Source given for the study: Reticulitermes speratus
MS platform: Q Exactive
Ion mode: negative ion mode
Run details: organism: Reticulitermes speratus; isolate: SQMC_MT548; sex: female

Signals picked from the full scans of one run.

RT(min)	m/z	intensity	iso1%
38.20	626.5275	3.7e4	28
38.20	510.7998	1.3e4	-
38.23	731.5693	2.1e4	-
38.23	786.5226	1.5e4	-
38.23	453.8207	1.5e4	-
38.23	324.9339	1.3e4	-
38.26	864.5338	2.6e4	-
38.26	858.5169	1.8e4	-
38.26	336.9305	1.3e4	-
38.33	286.8739	1.7e4	-
38.37	300.9018	1.4e4	-
38.37	309.8569	1.3e4	-
38.40	467.4458	2.7e4	-
38.40	407.8609	1.6e4	-
38.50	798.5622	2.4e4	-
38.53	814.5366	2.1e4	-
38.53	820.6311	1.6e4	-
38.53	317.8800	1.3e4	-
38.59	562.8137	2.9e4	-
38.63	350.8934	1.5e4	-
38.63	253.1443	1.3e4	-
38.66	668.5830	3.5e4	50
38.66	458.8579	1.3e4	-
38.69	846.6459	3.0e4	-
38.69	655.5620	1.8e4	-
38.69	737.5934	1.3e4	-
38.69	792.8968	1.3e4	-
38.72	682.5312	2.5e4	-
38.72	275.9063	1.5e4	-
38.72	322.8935	1.4e4	-
38.72	368.0053	1.3e4	-
38.75	508.8726	1.9e4	-
38.75	742.5754	1.8e4	-
38.75	392.9213	1.5e4	-
38.75	332.8703	1.4e4	-
38.79	780.5903	2.5e4	71
38.79	309.8566	1.4e4	-
38.85	348.8589	1.4e4	-
38.88	409.8672	2.3e4	-
38.88	699.5147	1.9e4	-
